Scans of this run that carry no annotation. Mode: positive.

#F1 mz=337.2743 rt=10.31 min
337.273   1.000; 335.279   0.068; 313.202   0.066; 135.121   0.056; 119.087   0.039; 283.141   0.039; 335.220   0.039; 199.148   0.038;
261.263   0.037; 331.216   0.037; 142.077   0.035; 319.309   0.035; 105.072   0.034; 317.250   0.033; 92.998   0.032; 315.718   0.032;
134.100   0.030; 121.096   0.029

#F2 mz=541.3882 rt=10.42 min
541.387   1.000; 539.372   0.353; 318.218   0.080; 538.361   0.058; 283.274   0.045; 282.277   0.045; 189.127   0.044; 300.283   0.035;
503.414   0.032; 316.202   0.031; 372.104   0.031; 521.420   0.027; 141.130   0.026; 523.365   0.026; 539.288   0.025; 373.098   0.025;
247.166   0.024; 225.043   0.024

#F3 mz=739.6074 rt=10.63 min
381.299   1.000; 184.075   0.541; 382.303   0.250; 185.078   0.096; 736.575   0.080; 735.567   0.062; 603.538   0.040; 125.000   0.035;
186.082   0.029; 383.303   0.025; 737.573   0.022; 379.282   0.021; 736.491   0.019; 86.096   0.017; 137.046   0.012; 737.524   0.012;
118.088   0.011; 737.493   0.011

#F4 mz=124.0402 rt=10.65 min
124.040   1.000; 80.048   0.032

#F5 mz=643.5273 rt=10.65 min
643.526   1.000; 641.475   0.332; 628.607   0.140; 640.465   0.109; 264.272   0.105; 265.273   0.062; 225.166   0.045; 641.528   0.045;
262.254   0.038; 629.615   0.037; 339.283   0.034; 334.167   0.032; 493.403   0.031; 305.240   0.029; 413.393   0.029; 209.131   0.029;
151.114   0.028; 401.335   0.027

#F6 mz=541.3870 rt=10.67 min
541.383   1.000; 539.373   0.434; 300.288   0.089; 318.212   0.044; 289.178   0.040; 262.155   0.036; 538.402   0.034; 233.188   0.034;
95.089   0.032; 320.232   0.032; 339.226   0.032; 503.423   0.029; 219.138   0.026; 399.771   0.024; 246.159   0.022; 400.111   0.022;
291.195   0.021; 480.396   0.021

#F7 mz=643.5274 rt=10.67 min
643.525   1.000; 641.474   0.434; 262.252   0.138; 640.461   0.103; 264.269   0.089; 135.122   0.048; 149.138   0.046; 629.609   0.044;
340.296   0.043; 587.501   0.037; 339.287   0.035; 628.600   0.033; 641.572   0.033; 139.117   0.032; 623.472   0.032; 107.086   0.030;
265.275   0.030; 346.258   0.029

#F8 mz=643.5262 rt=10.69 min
643.524   1.000; 641.475   0.564; 628.602   0.145; 264.272   0.066; 640.474   0.063; 640.458   0.055; 282.280   0.042; 265.284   0.041;
623.474   0.037; 340.298   0.035; 503.415   0.032; 487.388   0.030; 405.294   0.028; 292.212   0.025; 369.328   0.025; 445.339   0.025;
180.113   0.025; 195.134   0.024

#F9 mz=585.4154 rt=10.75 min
585.415   1.000; 583.397   0.167; 565.449   0.043; 140.072   0.042; 133.105   0.026; 571.438   0.024; 121.101   0.024; 267.199   0.024;
280.235   0.023; 301.217   0.023; 318.211   0.023; 207.102   0.023; 161.137   0.022; 298.226   0.022; 548.436   0.022; 91.062   0.022;
240.105   0.022; 336.226   0.022

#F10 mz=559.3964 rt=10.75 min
559.398   1.000; 557.384   0.737; 557.452   0.221; 556.410   0.050; 95.087   0.049; 556.381   0.045; 331.263   0.040; 539.428   0.039;
169.101   0.037; 539.465   0.031; 131.091   0.029; 251.201   0.028; 189.126   0.025; 556.328   0.025; 147.119   0.024; 445.343   0.024;
317.245   0.024; 137.136   0.023

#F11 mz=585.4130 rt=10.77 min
585.415   1.000; 583.400   0.238; 583.472   0.054; 121.100   0.051; 249.192   0.039; 582.407   0.039; 261.185   0.038; 131.086   0.035;
569.419   0.032; 329.240   0.032; 529.356   0.032; 177.164   0.031; 583.506   0.030; 531.443   0.028; 567.413   0.028; 189.165   0.027;
501.271   0.027; 548.431   0.027

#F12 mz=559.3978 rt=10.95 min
559.395   1.000; 557.385   0.711; 557.454   0.419; 191.111   0.084; 427.345   0.078; 279.234   0.076; 557.303   0.076; 556.367   0.073;
109.100   0.058; 147.118   0.057; 521.421   0.057; 290.190   0.056; 539.458   0.051; 167.110   0.048; 197.083   0.048; 207.097   0.048;
279.275   0.048; 149.133   0.047

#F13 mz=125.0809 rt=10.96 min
116.970   1.000; 115.966   0.937; 80.049   0.781; 82.058   0.781; 84.963   0.625

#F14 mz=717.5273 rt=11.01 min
717.530   1.000; 184.076   0.597; 577.522   0.301; 715.510   0.187; 106.066   0.123; 347.256   0.104; 339.286   0.088; 579.535   0.082;
714.548   0.062; 301.206   0.058; 714.490   0.058; 135.124   0.055; 351.254   0.052; 101.072   0.048; 479.342   0.044; 715.267   0.042;
308.296   0.042; 320.239   0.040

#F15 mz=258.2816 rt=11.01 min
258.279   1.000; 240.254   0.114; 85.103   0.089; 240.075   0.074

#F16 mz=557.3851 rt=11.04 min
555.380   1.000; 277.222   0.517; 539.452   0.444; 315.237   0.416; 231.214   0.388; 521.439   0.382; 427.358   0.371; 133.100   0.354;
263.198   0.337; 291.243   0.303; 175.151   0.298; 174.135   0.275; 541.069   0.275; 145.104   0.264; 157.100   0.258; 173.132   0.247;
290.186   0.247; 191.184   0.241

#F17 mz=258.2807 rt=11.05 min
258.285   1.000; 125.098   0.106; 158.106   0.094; 201.162   0.084; 255.901   0.084; 176.108   0.074; 115.964   0.071; 202.144   0.061;
229.087   0.052; 187.140   0.039

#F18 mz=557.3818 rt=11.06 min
557.382   1.000; 197.083   0.200; 555.377   0.118; 95.087   0.067; 521.428   0.065; 329.261   0.060; 405.300   0.059; 541.470   0.053;
449.358   0.046; 321.277   0.042; 537.415   0.042; 356.313   0.040; 377.342   0.040; 389.348   0.040; 427.326   0.040; 277.218   0.039;
539.393   0.039; 289.181   0.038

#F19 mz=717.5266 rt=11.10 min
184.074   1.000; 717.528   0.895; 715.508   0.197; 577.521   0.177; 347.252   0.161; 339.293   0.142; 319.230   0.138; 714.501   0.111;
579.538   0.103; 185.087   0.081; 186.083   0.070; 307.268   0.068; 305.249   0.065; 714.599   0.065; 280.236   0.061; 714.439   0.057;
313.267   0.056; 378.279   0.056

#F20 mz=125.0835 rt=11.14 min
125.083   1.000; 108.079   0.127

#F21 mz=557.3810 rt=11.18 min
557.383   1.000; 555.384   0.079; 555.440   0.071; 554.414   0.070; 279.233   0.053; 484.380   0.047; 497.433   0.040; 369.288   0.038;
519.409   0.037; 541.394   0.037; 157.104   0.035; 277.227   0.035; 412.784   0.034; 290.186   0.033; 177.164   0.032; 554.359   0.032;
167.117   0.031; 319.264   0.031

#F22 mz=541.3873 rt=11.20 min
541.387   1.000; 539.371   0.081; 163.075   0.035; 503.413   0.028; 262.158   0.022; 485.400   0.020; 219.101   0.019; 504.417   0.018;
96.089   0.016; 508.435   0.015; 283.287   0.013; 505.430   0.013; 207.136   0.012; 521.423   0.012; 525.391   0.012; 523.379   0.011;
209.127   0.011; 522.424   0.010

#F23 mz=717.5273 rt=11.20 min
717.528   1.000; 184.076   0.962; 577.518   0.272; 347.258   0.241; 715.513   0.185; 714.525   0.127; 578.522   0.088; 279.232   0.074;
319.228   0.072; 715.600   0.067; 239.244   0.064; 185.080   0.063; 378.282   0.052; 339.294   0.050; 714.421   0.046; 277.221   0.044;
348.264   0.044; 487.397   0.044

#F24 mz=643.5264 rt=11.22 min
643.526   1.000; 641.476   0.656; 640.454   0.079; 264.274   0.071; 628.608   0.064; 629.604   0.038; 339.296   0.031; 625.476   0.029;
223.139   0.025; 640.538   0.024; 132.102   0.023; 515.418   0.021; 121.099   0.020; 262.255   0.018; 364.264   0.016; 280.232   0.016;
356.270   0.016; 265.272   0.015

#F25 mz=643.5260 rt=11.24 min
643.525   1.000; 641.476   0.709; 264.272   0.124; 628.598   0.093; 640.450   0.066; 262.254   0.040; 263.254   0.035; 305.255   0.034;
347.255   0.034; 363.253   0.034; 318.211   0.031; 252.276   0.025; 289.184   0.025; 629.599   0.025; 215.180   0.024; 340.303   0.024;
607.463   0.024; 121.104   0.024

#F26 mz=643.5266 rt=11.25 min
643.520   1.000; 641.475   0.917; 628.601   0.120; 629.605   0.115; 264.270   0.094; 262.255   0.092; 640.459   0.082; 640.529   0.056;
307.267   0.051; 611.499   0.043; 280.265   0.040; 641.318   0.034; 347.260   0.029; 607.529   0.028; 135.115   0.028; 339.289   0.027;
179.179   0.026; 640.409   0.025

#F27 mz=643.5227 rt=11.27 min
641.476   1.000; 628.603   0.159; 264.270   0.113; 640.456   0.109; 641.557   0.061; 262.255   0.056; 252.276   0.052; 629.610   0.043;
318.211   0.038; 254.965   0.035; 137.139   0.034; 641.368   0.032; 641.331   0.028; 302.228   0.027; 559.366   0.027; 195.112   0.026;
280.245   0.026; 625.479   0.025

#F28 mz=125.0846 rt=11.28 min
125.081   1.000; 123.056   0.130; 115.958   0.067

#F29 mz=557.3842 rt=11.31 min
557.382   1.000; 555.404   0.097; 187.150   0.051; 219.099   0.051; 163.153   0.050; 521.417   0.037; 412.796   0.030; 138.067   0.029;
554.427   0.028; 221.144   0.027; 263.206   0.027; 259.897   0.027; 175.111   0.026; 542.463   0.026; 189.165   0.025; 236.215   0.025;
297.223   0.025; 538.381   0.025

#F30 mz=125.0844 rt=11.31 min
125.082   1.000; 96.045   0.087

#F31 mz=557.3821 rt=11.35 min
557.384   1.000; 555.399   0.076; 95.087   0.045; 175.111   0.045; 554.419   0.045; 81.069   0.039; 123.117   0.037; 519.404   0.036;
555.444   0.036; 373.198   0.033; 540.436   0.033; 201.113   0.031; 335.225   0.029; 554.367   0.029; 231.216   0.027; 303.179   0.027;
539.501   0.027; 277.216   0.026

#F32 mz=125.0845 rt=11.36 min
125.084   1.000; 115.974   0.201; 80.051   0.160; 78.036   0.148

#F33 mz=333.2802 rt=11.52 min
333.280   1.000; 269.227   0.231; 318.287   0.213; 317.302   0.166; 149.097   0.153; 163.110   0.150; 105.070   0.144; 133.102   0.116;
95.086   0.109; 148.116   0.109; 171.096   0.109; 79.054   0.100; 135.114   0.100; 149.137   0.100; 131.092   0.094; 249.181   0.094;
120.080   0.084; 189.132   0.081

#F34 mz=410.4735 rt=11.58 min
410.473   1.000; 109.102   0.113; 127.112   0.063; 408.374   0.035; 230.980   0.026; 197.092   0.025; 205.021   0.025; 325.210   0.022;
213.045   0.022; 199.027   0.021; 132.101   0.020; 136.017   0.019; 239.230   0.019; 294.818   0.019; 352.181   0.019; 110.102   0.018;
363.062   0.018; 271.259   0.017

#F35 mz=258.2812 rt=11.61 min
258.283   1.000; 149.071   0.125; 174.991   0.112; 241.095   0.108; 211.136   0.104; 214.146   0.100; 242.131   0.092

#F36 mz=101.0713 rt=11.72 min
101.072   1.000; 99.004   0.056

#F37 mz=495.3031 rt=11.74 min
495.300   1.000; 492.397   0.058; 493.318   0.048; 279.239   0.045; 384.416   0.041; 475.379   0.040; 442.468   0.039; 393.259   0.038;
137.134   0.037; 168.102   0.037; 493.390   0.037; 183.144   0.036; 203.144   0.036; 363.209   0.036; 127.081   0.034; 308.298   0.034;
87.045   0.033; 92.056   0.033

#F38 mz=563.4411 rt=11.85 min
101.071   1.000; 561.489   0.269; 561.410   0.257; 563.439   0.092; 548.543   0.075; 560.493   0.073; 560.399   0.058; 463.385   0.056;
102.076   0.054; 530.433   0.047; 102.129   0.046; 149.098   0.046; 543.474   0.045; 264.264   0.043; 191.196   0.043; 529.423   0.041;
300.290   0.039; 464.386   0.036

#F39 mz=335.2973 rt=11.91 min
335.301   1.000; 317.298   0.478; 161.136   0.265; 81.073   0.203; 133.100   0.164; 217.111   0.142; 223.177   0.142; 311.184   0.137;
151.148   0.119; 149.134   0.115; 113.097   0.111; 123.109   0.106; 152.151   0.106; 254.077   0.106; 83.090   0.102; 248.223   0.102;
333.280   0.102; 91.056   0.097

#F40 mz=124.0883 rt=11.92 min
124.088   1.000; 116.975   0.023

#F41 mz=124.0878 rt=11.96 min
124.088   1.000; 124.040   0.693; 123.087   0.038; 122.902   0.012

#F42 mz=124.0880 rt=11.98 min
124.039   1.000; 124.088   0.923; 123.092   0.088; 123.056   0.065; 123.965   0.032

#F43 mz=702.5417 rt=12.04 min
702.538   1.000; 339.292   0.851; 699.519   0.677; 184.075   0.574; 561.526   0.527; 563.539   0.282; 364.266   0.252; 700.514   0.197;
340.294   0.187; 313.277   0.183; 132.104   0.137; 700.483   0.130; 109.105   0.092; 314.274   0.091; 699.435   0.091; 95.081   0.089;
247.833   0.087; 307.261   0.087

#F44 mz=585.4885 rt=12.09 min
585.482   1.000; 583.467   0.131; 291.227   0.102; 279.239   0.098; 582.460   0.097; 583.366   0.093; 491.414   0.092; 307.262   0.089;
583.418   0.084; 306.249   0.079; 161.138   0.077; 377.329   0.072; 546.514   0.072; 95.086   0.070; 423.323   0.070; 308.258   0.069;
329.253   0.069; 389.332   0.066

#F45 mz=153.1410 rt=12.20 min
153.140   1.000; 112.085   0.071

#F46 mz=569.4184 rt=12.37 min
569.421   1.000; 264.273   0.210; 300.296   0.156; 282.279   0.128; 548.542   0.103; 290.182   0.094; 191.104   0.084; 567.407   0.074;
283.286   0.070; 549.551   0.068; 318.219   0.052; 531.437   0.049; 527.475   0.046; 207.183   0.045; 567.560   0.045; 270.278   0.044;
291.236   0.044; 301.293   0.041

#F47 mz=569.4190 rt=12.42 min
569.420   1.000; 264.268   0.158; 282.274   0.135; 300.293   0.121; 548.539   0.097; 283.284   0.065; 567.395   0.062; 265.253   0.058;
549.555   0.055; 567.487   0.055; 191.104   0.049; 290.184   0.049; 301.294   0.049; 531.433   0.049; 555.443   0.047; 249.183   0.045;
342.215   0.043; 567.451   0.043

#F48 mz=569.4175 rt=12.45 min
569.421   1.000; 290.189   0.111; 191.107   0.101; 567.414   0.083; 282.283   0.062; 264.275   0.032; 566.422   0.027; 566.493   0.027;
205.164   0.027; 300.297   0.026; 301.289   0.026; 247.146   0.025; 318.214   0.025; 548.540   0.024; 550.517   0.024; 567.551   0.023;
195.147   0.022; 217.826   0.020

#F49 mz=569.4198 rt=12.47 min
569.418   1.000; 191.106   0.105; 290.189   0.079; 219.100   0.049; 282.280   0.048; 265.272   0.037; 567.406   0.037; 189.126   0.036;
300.291   0.033; 264.268   0.031; 548.540   0.031; 566.557   0.028; 205.925   0.026; 121.103   0.026; 282.245   0.024; 247.142   0.024;
301.297   0.024; 549.450   0.023

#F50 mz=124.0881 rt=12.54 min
124.088   1.000; 78.033   0.016

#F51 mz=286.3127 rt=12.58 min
286.310   1.000; 230.105   0.091; 216.115   0.088; 204.058   0.080; 234.871   0.080; 242.875   0.080; 226.151   0.066; 261.896   0.062

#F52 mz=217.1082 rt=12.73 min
217.105   1.000; 174.103   0.083

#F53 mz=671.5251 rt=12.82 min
671.525   1.000; 669.507   0.517; 668.488   0.051; 263.159   0.040; 347.262   0.037; 668.569   0.033; 208.147   0.031; 307.186   0.030;
163.151   0.026; 339.293   0.026; 345.251   0.026; 365.268   0.026; 616.559   0.026; 250.172   0.025; 317.206   0.024; 261.183   0.022;
219.182   0.021; 81.030   0.020

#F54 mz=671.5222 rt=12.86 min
671.522   1.000; 669.505   0.371; 364.259   0.070; 668.492   0.043; 307.195   0.026; 265.275   0.020; 669.644   0.020; 652.632   0.020;
347.260   0.019; 365.266   0.019; 263.171   0.018; 652.569   0.018; 291.195   0.018; 669.357   0.015; 669.426   0.015; 131.086   0.015;
220.140   0.014; 348.259   0.013

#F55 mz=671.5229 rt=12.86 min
671.522   1.000; 669.511   0.512; 668.639   0.042; 668.503   0.041; 207.137   0.040; 263.163   0.040; 347.262   0.036; 668.565   0.035;
175.117   0.027; 101.071   0.025; 208.146   0.023; 265.278   0.023; 653.606   0.023; 245.194   0.022; 348.254   0.022; 189.088   0.021;
345.243   0.020; 165.126   0.020

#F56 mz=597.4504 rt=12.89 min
597.449   1.000; 595.508   0.723; 595.434   0.095; 284.295   0.064; 579.600   0.058; 191.108   0.057; 578.601   0.057; 192.111   0.056;
594.503   0.054; 580.546   0.046; 189.128   0.043; 290.188   0.034; 312.332   0.034; 205.125   0.030; 269.190   0.029; 559.489   0.029;
117.095   0.027; 277.181   0.027

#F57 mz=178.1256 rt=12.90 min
178.125   1.000; 135.927   0.077; 133.079   0.068

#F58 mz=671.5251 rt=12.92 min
671.520   1.000; 669.503   0.385; 669.412   0.058; 364.258   0.051; 307.266   0.040; 347.257   0.039; 263.166   0.038; 668.486   0.034;
668.517   0.032; 300.292   0.029; 308.201   0.029; 669.260   0.027; 549.554   0.025; 157.125   0.025; 275.200   0.023; 303.169   0.023;
193.126   0.023; 669.304   0.023

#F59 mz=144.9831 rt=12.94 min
121.968   1.000; 144.981   0.869; 104.047   0.231; 100.112   0.159; 132.967   0.147; 123.961   0.116; 133.960   0.076

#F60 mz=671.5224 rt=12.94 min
671.520   1.000; 669.506   0.331; 263.164   0.070; 652.619   0.057; 300.304   0.043; 668.638   0.040; 364.257   0.038; 589.519   0.038;
668.491   0.035; 305.193   0.034; 336.236   0.031; 668.569   0.028; 149.133   0.027; 302.269   0.027; 283.229   0.026; 159.121   0.026;
669.003   0.026; 418.394   0.025

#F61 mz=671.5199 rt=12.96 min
671.522   1.000; 669.505   0.482; 364.263   0.082; 668.495   0.079; 669.416   0.072; 282.288   0.062; 669.324   0.043; 229.146   0.034;
207.135   0.032; 307.183   0.031; 223.131   0.029; 193.122   0.027; 650.598   0.027; 634.602   0.027; 283.285   0.026; 667.648   0.026;
83.086   0.025; 652.608   0.025

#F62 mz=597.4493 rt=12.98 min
597.453   1.000; 595.508   0.701; 578.591   0.101; 284.299   0.093; 595.421   0.087; 191.107   0.074; 332.299   0.059; 290.191   0.045;
115.118   0.038; 338.291   0.038; 312.328   0.037; 595.357   0.036; 83.084   0.035; 462.378   0.035; 576.540   0.035; 323.300   0.034;
581.557   0.034; 84.085   0.033

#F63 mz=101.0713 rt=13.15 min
101.071   1.000; 100.509   0.168

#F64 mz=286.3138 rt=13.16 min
286.314   1.000; 233.903   0.120; 109.065   0.108; 111.089   0.088; 225.131   0.076; 279.906   0.068; 284.290   0.052

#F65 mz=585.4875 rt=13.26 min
585.484   1.000; 191.180   0.122; 95.086   0.107; 568.488   0.104; 583.432   0.095; 373.309   0.086; 121.105   0.080; 189.163   0.079;
151.107   0.077; 583.490   0.064; 495.449   0.062; 501.406   0.058; 155.083   0.056; 229.197   0.052; 569.497   0.052; 135.120   0.050;
135.153   0.050; 291.155   0.050

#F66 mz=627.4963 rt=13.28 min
627.493   1.000; 625.489   0.199; 611.512   0.052; 613.508   0.047; 263.240   0.038; 589.521   0.035; 257.191   0.034; 625.378   0.030;
259.211   0.028; 585.487   0.028; 583.473   0.027; 203.144   0.026; 133.106   0.025; 217.141   0.025; 624.517   0.025; 179.107   0.024;
225.040   0.023; 223.127   0.021

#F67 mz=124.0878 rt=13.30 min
124.088   1.000; 124.039   0.350; 123.033   0.056; 123.096   0.056

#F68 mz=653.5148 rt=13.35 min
653.514   1.000; 651.495   0.263; 346.257   0.175; 650.485   0.114; 344.239   0.073; 307.264   0.062; 615.537   0.062; 171.047   0.060;
597.355   0.057; 308.259   0.056; 545.490   0.056; 617.552   0.056; 395.293   0.054; 519.461   0.054; 155.108   0.051; 251.241   0.051;
245.138   0.044; 295.274   0.044

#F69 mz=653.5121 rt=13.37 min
653.515   1.000; 651.502   0.868; 346.251   0.128; 368.385   0.126; 347.257   0.124; 651.555   0.090; 348.268   0.079; 633.558   0.079;
640.498   0.079; 115.057   0.077; 637.534   0.075; 337.278   0.073; 636.568   0.073; 650.454   0.073; 149.102   0.069; 109.105   0.067;
160.049   0.065; 573.529   0.065

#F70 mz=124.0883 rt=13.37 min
124.088   1.000; 115.964   0.026

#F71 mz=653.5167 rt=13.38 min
653.512   1.000; 651.493   0.286; 346.246   0.134; 617.554   0.076; 650.516   0.064; 343.230   0.060; 260.165   0.055; 303.200   0.055;
573.534   0.052; 651.563   0.052; 344.227   0.051; 151.149   0.046; 149.098   0.045; 285.186   0.043; 278.187   0.041; 337.271   0.039;
101.072   0.037; 288.205   0.037

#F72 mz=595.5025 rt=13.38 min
595.511   1.000; 109.102   0.080; 593.498   0.080; 593.599   0.074; 529.494   0.060; 310.312   0.056; 315.276   0.056; 528.487   0.053;
339.292   0.047; 547.511   0.044; 576.576   0.042; 530.495   0.041; 264.728   0.039; 494.492   0.038; 593.833   0.038; 74.948   0.035;
262.204   0.035; 575.546   0.035

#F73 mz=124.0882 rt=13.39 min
124.088   1.000; 83.053   0.022

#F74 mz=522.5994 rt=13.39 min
522.598   1.000; 250.255   0.125; 506.494   0.113; 507.497   0.077; 264.274   0.048; 268.260   0.021; 488.453   0.016; 252.272   0.014;
488.481   0.013; 476.507   0.012; 282.272   0.011; 251.257   0.010; 128.839   0.009; 182.054   0.008; 403.381   0.007; 265.271   0.007;
270.315   0.007; 257.271   0.006

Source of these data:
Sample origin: Mus musculus
Mass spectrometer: maXis
Preparation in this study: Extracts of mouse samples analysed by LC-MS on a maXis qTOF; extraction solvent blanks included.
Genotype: Cd8a knockout
Model: MUP-uPA
Title: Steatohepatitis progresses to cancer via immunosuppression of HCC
